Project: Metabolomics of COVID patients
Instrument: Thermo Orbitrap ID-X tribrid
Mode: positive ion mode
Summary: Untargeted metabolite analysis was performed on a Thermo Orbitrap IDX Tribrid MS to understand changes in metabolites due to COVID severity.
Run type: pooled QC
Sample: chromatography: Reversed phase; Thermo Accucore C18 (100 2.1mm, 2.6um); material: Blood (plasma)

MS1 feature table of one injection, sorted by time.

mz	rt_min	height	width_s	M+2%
179.0182	0.96	1.6e5	3	-
238.8627	0.96	1.6e5	8	-
140.9036	0.96	1.6e5	4	-
155.0428	0.96	1.5e5	4	-
90.0552	0.97	1.9e6	2	-
84.0446	0.97	1.9e6	4	-
261.0114	0.97	1.7e6	4	-
176.1031	0.97	1.2e6	5	-
122.0813	0.97	8.1e5	7	-
159.0765	0.97	7.9e5	5	-
316.1118	0.97	6.0e5	3	-
318.9701	0.97	5.7e5	2	-
196.8652	0.97	5.3e5	3	-
263.0085	0.97	5.3e5	3	-
254.8239	0.97	4.7e5	2	-
320.9672	0.97	4.5e5	2	-
214.8363	0.97	3.7e5	3	-
256.8209	0.97	3.6e5	3	-
241.0305	0.97	2.7e5	4	-
405.9473	0.97	2.6e5	4	-
149.0233	0.97	2.3e5	2	-
244.0794	0.97	2.0e5	3	-
138.9066	0.97	1.9e5	3	-
229.9803	0.97	1.9e5	5	-
337.0620	0.97	1.8e5	4	-
276.9854	0.97	1.6e5	3	-
236.0409	0.97	1.6e5	5	-
394.8997	0.97	1.6e5	2	-
133.0609	0.97	1.5e5	3	-
154.0265	0.97	1.5e5	4	-
152.0222	0.98	1.2e6	4	-
227.1253	0.98	9.1e5	4	-
219.0477	0.98	8.9e5	4	-
121.0721	0.98	6.1e5	4	-
98.9846	0.98	4.6e5	2	-
323.0118	0.98	4.1e5	4	-
142.9482	0.98	3.1e5	7	-
126.0220	0.98	2.2e5	4	-
170.0327	0.98	1.9e5	5	-
199.0690	0.98	1.5e5	6	-
106.0865	0.98	1.5e5	5	-
367.9913	0.99	7.7e5	6	-
223.0926	0.99	6.6e5	5	-
154.0588	0.99	5.4e5	4	-
115.0634	0.99	5.2e5	4	-
365.1054	0.99	4.7e5	5	-
145.0494	0.99	4.1e5	3	-
383.9653	0.99	2.6e5	7	-
279.0566	0.99	1.7e5	5	-
258.1103	1.00	8.3e5	6	-
325.1132	1.00	5.0e5	3	-
309.1295	1.00	4.5e5	5	-
162.1168	1.00	3.3e5	5	-
221.1862	1.01	1.3e6	5	-
406.0419	1.01	8.7e5	6	-
239.0640	1.01	6.5e5	9	-
97.0286	1.01	6.0e5	6	-
231.1453	1.01	2.1e5	5	-
133.0738	1.01	2.1e5	4	-
461.0729	1.01	1.8e5	5	-
85.0286	1.02	1.1e6	4	-
279.1917	1.02	8.6e5	4	-
99.0443	1.02	4.8e5	4	-
159.0629	1.02	1.7e5	6	-
75.0443	1.02	1.5e5	6	-
257.0746	1.03	7.8e5	12	-
69.0337	1.03	5.0e5	4	-
205.0821	1.03	4.9e5	15	-
261.0372	1.03	3.3e5	5	-
134.0449	1.03	2.4e5	6	-
382.9893	1.03	1.6e5	6	-
111.0443	1.03	1.5e5	10	-
156.0268	1.03	1.5e5	5	-
247.1879	1.04	1.4e6	3	-
249.1559	1.04	6.7e5	4	-
235.1654	1.04	6.4e5	4	-
144.0656	1.04	4.3e5	5	-
161.0922	1.04	3.9e5	5	-
264.1192	1.04	3.6e5	8	-
231.0477	1.04	3.5e5	8	-
146.0813	1.05	9.5e5	6	-
134.0271	1.05	4.4e5	6	-
88.0218	1.05	2.3e5	6	-
229.1297	1.05	2.3e5	4	-
263.0528	1.05	2.2e5	5	-
109.0286	1.05	2.1e5	10	-
119.0162	1.06	7.1e5	5	-
69.0337	1.06	5.5e5	2	-
129.0548	1.06	4.5e5	6	-
276.1193	1.06	4.5e5	7	-
344.0142	1.06	2.8e5	8	-
190.1187	1.06	2.7e5	5	-
189.1235	1.06	2.6e5	6	-
311.3131	1.06	2.5e5	25	-
255.0380	1.06	2.0e5	10	-
155.0540	1.06	1.6e5	5	-
381.9862	1.07	1.2e6	9	-
128.0708	1.07	9.8e5	22	-
127.0391	1.07	8.1e5	19	-
246.1086	1.07	4.3e5	6	14
347.0127	1.07	4.2e5	8	-
81.0338	1.07	2.9e5	9	-
157.0608	1.07	2.3e5	5	-
273.0486	1.07	2.0e5	11	-
132.1020	1.08	1.8e6	4	-
84.0810	1.08	7.2e5	5	-
83.0494	1.08	2.4e5	19	-
232.2022	1.08	2.2e5	5	-
87.0443	1.08	2.1e5	10	-
179.0486	1.08	1.8e5	7	-
120.0657	1.09	8.5e5	4	-
329.3237	1.09	7.5e5	25	-
117.0548	1.09	6.9e5	31	-
119.0857	1.09	5.9e5	19	-
74.0967	1.09	5.2e5	4	-
323.9809	1.09	4.2e5	19	-
143.0816	1.09	2.8e5	5	-
175.1079	1.10	9.9e5	5	-
187.1442	1.10	3.7e5	4	-
134.1176	1.10	2.1e5	4	-
249.1446	1.10	2.1e5	4	-
153.0216	1.10	1.8e5	5	-
141.0660	1.11	8.1e5	8	-
173.0922	1.11	2.6e5	5	-
261.1811	1.11	1.6e5	4	-
131.1180	1.11	1.6e5	4	-
104.1072	1.12	1.1e6	3	-
103.0392	1.12	6.8e5	30	-
171.0766	1.12	2.9e5	8	-
129.1024	1.13	1.0e6	4	-
219.1705	1.13	5.8e5	8	-
279.1592	1.13	5.4e5	532	-
176.1282	1.13	1.9e5	5	-
291.1919	1.13	1.9e5	4	-
119.0897	1.14	1.9e6	8	-
230.0959	1.14	7.4e5	5	-
140.0683	1.14	2.7e5	7	-
131.0856	1.14	1.9e5	5	-
330.3271	1.14	1.6e5	17	-
231.1817	1.15	2.2e5	4	-
231.0978	1.15	2.1e5	17	-
119.0898	1.16	1.9e6	4	-
86.0967	1.16	8.5e5	2	-
331.0541	1.16	7.8e5	11	-
278.1237	1.16	4.6e5	6	-
118.0889	1.16	2.9e5	5	-
293.1074	1.16	2.0e5	6	-
463.0885	1.17	5.2e5	7	-
116.1072	1.17	1.8e5	7	-
316.0835	1.18	3.4e5	10	-
259.0926	1.18	3.3e5	5	-
202.0389	1.18	1.5e5	6	-
229.1185	1.19	1.4e6	7	-
191.0486	1.19	6.8e5	5	-
144.1058	1.19	3.5e5	8	-
143.0339	1.20	1.5e5	3	-
118.0839	1.21	1.9e5	8	-
177.0871	1.22	1.3e6	15	-
84.0446	1.22	7.0e5	8	-
148.0969	1.23	9.3e5	6	-
118.1228	1.23	2.1e5	6	-
74.0239	1.23	1.9e5	7	-
181.0530	1.24	4.1e5	5	-
86.0967	1.25	1.8e6	2	-
188.1282	1.25	1.2e6	5	-
118.0891	1.25	1.8e5	3	-
320.1819	1.25	1.6e5	5	-
81.0172	1.26	8.0e5	2	-
147.1129	1.26	3.3e5	4	-
329.2074	1.26	2.8e5	4	-
219.0977	1.26	2.6e5	9	-
226.9630	1.26	1.8e5	20	-
235.0994	1.26	1.6e5	7	-
293.0851	1.26	1.6e5	11	-
242.0153	1.26	1.5e5	8	-
212.1032	1.27	9.7e5	3	-
102.0915	1.27	9.2e5	2	-
156.0768	1.27	5.7e5	5	-
146.0271	1.27	5.7e5	10	-
317.0562	1.27	4.6e5	25	-
192.0326	1.28	1.8e6	20	-
200.1283	1.28	8.3e5	5	-
104.0529	1.28	3.6e5	3	-
383.9833	1.28	3.4e5	13	-
142.0864	1.28	3.1e5	6	-
219.0178	1.28	2.4e5	12	-
184.1082	1.28	2.2e5	3	-
293.0906	1.29	4.1e5	4	-
263.0876	1.29	3.2e5	15	-
131.0856	1.29	1.5e5	8	-
245.1861	1.30	3.5e5	4	-
76.0396	1.30	1.8e5	9	-
189.1235	1.31	9.0e5	5	-
143.1180	1.31	6.8e5	5	-
101.0034	1.31	5.8e5	5	-
146.0925	1.31	2.5e5	5	-
143.0339	1.31	2.1e5	6	-
292.1143	1.31	2.0e5	22	-
98.0967	1.31	1.9e5	4	-
265.0233	1.31	1.7e5	11	-
193.0359	1.31	1.5e5	10	-
373.0170	1.31	1.5e5	7	-
142.0248	1.31	1.1e6	9	-
161.0922	1.31	6.0e5	5	-
293.1075	1.31	3.6e5	9	-
242.5620	1.31	3.4e5	5	-
80.0208	1.31	3.3e5	6	-
174.1489	1.31	2.0e5	4	-
235.0855	1.31	1.8e5	5	-
240.9877	1.31	1.6e5	5	-
102.0552	1.32	1.1e6	6	-
145.0496	1.32	8.4e5	21	-
84.0446	1.32	7.5e5	5	-
293.0882	1.32	4.0e5	13	-
94.0654	1.32	3.5e5	5	-
87.0265	1.32	3.0e5	4	-
162.9737	1.32	2.8e5	6	-
163.0602	1.32	2.0e5	36	-
151.0578	1.32	1.5e5	4	-
371.0200	1.33	1.6e6	19	-
115.0504	1.33	1.4e6	6	-
193.0972	1.33	4.2e5	5	-
88.0395	1.33	3.4e5	14	-
217.1296	1.33	2.8e5	4	-
262.1287	1.34	1.4e6	6	-
247.0926	1.34	7.7e5	7	-
347.0126	1.34	4.7e5	21	-
172.0404	1.34	1.5e5	6	-
370.0238	1.35	1.7e5	12	-
85.0287	1.36	1.2e6	8	-
217.1547	1.36	2.6e5	3	-
154.0499	1.36	2.5e5	6	-
203.1393	1.37	1.1e6	5	-
205.1206	1.37	3.3e5	3	-
148.0428	1.38	1.2e6	6	-
84.9599	1.38	7.2e5	7	-
337.0148	1.38	3.2e5	21	-
113.0347	1.38	2.2e5	6	-
369.0247	1.38	1.7e5	19	-
115.0391	1.38	1.6e5	12	-
174.9915	1.39	1.8e6	21	-
145.0496	1.39	9.5e5	28	-
269.1247	1.39	5.2e5	4	-
179.0452	1.40	3.6e5	5	-
113.0235	1.40	2.6e5	10	-
143.0339	1.40	2.0e5	5	-
209.0558	1.41	1.7e6	5	-
267.0589	1.41	5.7e5	5	-
273.0486	1.41	2.0e5	11	-
114.0664	1.42	1.4e6	3	-
155.0452	1.42	5.1e5	5	-
344.0141	1.42	2.9e5	27	-
172.0969	1.42	2.1e5	5	-
84.9599	1.43	1.1e6	2	-
84.0446	1.43	7.5e5	7	-
308.0913	1.43	2.6e5	7	-
131.0340	1.43	2.6e5	6	-
214.0823	1.44	6.7e5	4	-
231.1705	1.44	2.6e5	5	-
214.0898	1.44	2.5e5	45	-
199.0826	1.44	1.7e5	7	-
257.0745	1.45	5.9e5	9	-
293.1074	1.45	4.4e5	11	-
316.0834	1.45	3.2e5	9	-
155.0816	1.45	1.7e5	5	-
189.0870	1.47	1.7e6	5	-
139.0503	1.47	8.4e5	3	-
160.0605	1.47	7.9e5	16	-
172.1333	1.47	6.2e5	5	-
235.0853	1.47	2.8e5	9	-
190.1438	1.47	1.9e5	4	-
191.1027	1.48	1.4e6	15	-
226.0823	1.48	1.3e6	5	-
84.0446	1.48	7.8e5	2	-
112.0507	1.48	4.7e5	6	-
166.0863	1.48	4.7e5	5	-
302.0198	1.48	3.4e5	30	-
293.0883	1.49	6.7e5	8	-
74.0603	1.49	2.7e5	17	-
160.0969	1.49	2.0e5	6	-
175.1078	1.49	1.5e5	6	-
261.1446	1.49	1.5e5	5	-
288.0042	1.49	3.0e5	19	-
104.1072	1.49	3.0e5	10	-
192.9642	1.49	1.8e5	18	-
324.0594	1.49	1.7e5	5	-
162.1125	1.50	2.8e5	14	-
351.0131	1.50	2.2e5	25	-
188.1030	1.50	2.1e5	6	-
443.9864	1.50	1.7e5	25	-
293.1080	1.51	5.8e5	7	-
180.0326	1.51	5.1e5	5	-
201.1598	1.51	4.0e5	4	-
176.0554	1.51	3.3e5	12	-
74.0967	1.51	3.0e5	8	-
250.1116	1.51	2.6e5	19	-
367.9913	1.51	2.4e5	10	-
292.1394	1.52	8.8e5	5	-
294.0958	1.52	5.2e5	21	-
250.0380	1.52	1.9e5	6	-
286.1400	1.52	1.7e5	10	-
111.0555	1.52	1.6e5	37	-
148.0969	1.53	1.6e6	5	-
190.1074	1.53	4.2e5	8	-
243.2068	1.53	2.0e5	6	-
275.1603	1.53	1.6e5	5	-
273.1083	1.54	1.4e6	3	-
293.0904	1.54	6.5e5	4	-
166.0261	1.54	4.1e5	10	-
331.0451	1.54	3.3e5	17	-
190.0904	1.54	2.2e5	16	-
158.1540	1.54	1.5e5	4	-
235.0856	1.55	3.8e5	15	-
175.0313	1.55	2.5e5	7	-
168.1020	1.56	7.8e5	4	-
178.0863	1.56	3.6e5	7	-
186.1124	1.56	1.5e5	9	-
231.0976	1.56	1.5e5	8	-
349.0176	1.57	5.1e5	25	-
144.9921	1.57	2.7e5	19	-
239.2249	1.58	1.4e6	6	28
312.1114	1.58	8.8e5	6	-
235.0995	1.58	4.7e5	19	-
247.1289	1.58	1.5e5	6	-
152.0318	1.59	6.3e5	10	-
228.0980	1.59	6.0e5	5	-
74.0967	1.59	6.0e5	11	-
235.0980	1.59	5.3e5	9	-
129.0523	1.59	2.1e5	4	-
293.0827	1.59	1.9e5	11	-
162.0584	1.59	1.9e5	6	-
191.0227	1.59	1.8e5	6	-
190.1186	1.59	1.7e5	5	-
72.0810	1.60	8.0e5	2	-
236.0897	1.60	3.9e5	22	-
293.1112	1.61	3.2e5	11	-
231.9752	1.61	1.7e5	9	-
475.0520	1.62	5.4e5	10	-
162.0761	1.62	4.7e5	10	-
259.0926	1.62	3.3e5	8	-
232.0130	1.62	3.1e5	10	-
320.1819	1.62	1.8e5	6	-
214.0024	1.63	7.3e5	10	-
293.0886	1.63	6.9e5	20	-
175.0237	1.63	3.0e5	6	-
184.0581	1.63	1.8e5	7	-
230.9814	1.63	1.7e5	10	-
216.0196	1.63	1.7e5	10	-
86.0602	1.64	4.5e5	3	-
157.0132	1.64	3.2e5	10	-
144.0656	1.64	1.8e5	9	-
293.1081	1.65	5.9e5	19	-
131.0816	1.65	2.9e5	15	-
230.9903	1.65	2.6e5	10	-
322.0772	1.65	1.9e5	9	-
130.9653	1.66	3.5e5	17	-
235.0851	1.66	3.5e5	3	-
120.0656	1.67	1.7e5	9	-
139.0027	1.68	8.2e5	10	-
111.0078	1.68	4.7e5	10	-
276.9869	1.68	3.9e5	9	-
273.1082	1.68	2.1e5	5	-
129.0184	1.69	1.3e6	10	-
215.1391	1.69	5.0e5	7	-
103.0391	1.69	4.6e5	11	-
147.0288	1.69	3.0e5	11	-
175.0238	1.69	2.6e5	5	-
133.0318	1.69	1.9e5	6	-
237.0967	1.70	6.1e5	19	-
134.0449	1.70	2.9e5	13	-
143.1180	1.70	2.9e5	5	-
212.0078	1.70	2.5e5	6	-
192.0689	1.70	1.9e5	5	-
210.0609	1.70	1.8e5	10	-
130.0531	1.70	1.8e5	4	-
158.0924	1.70	1.6e5	3	-
262.1286	1.71	1.5e6	4	-
223.0207	1.71	3.9e5	8	-
262.0397	1.71	2.3e5	11	-
244.0141	1.71	1.6e5	20	-
114.0551	1.71	9.8e5	8	-
233.1133	1.71	3.1e5	6	-
202.1803	1.71	2.5e5	5	-
69.0701	1.72	1.7e6	2	-
377.0575	1.72	2.3e5	3	-
228.0981	1.73	3.2e5	5	-
268.9832	1.73	1.6e5	8	-
95.0857	1.74	2.9e5	6	-
141.0408	1.74	1.9e5	8	-
143.0816	1.74	1.9e5	10	-
158.1176	1.75	1.3e6	4	-
208.1545	1.75	2.0e5	7	-
115.0755	1.75	1.4e5	11	-
199.0463	1.76	3.7e5	7	-
191.0177	1.76	2.3e5	5	-
361.0627	1.76	2.0e5	8	-
300.1304	1.76	1.6e5	7	-
213.1235	1.77	1.3e6	7	-
207.0126	1.77	2.3e5	5	-
353.0590	1.77	1.6e5	5	-
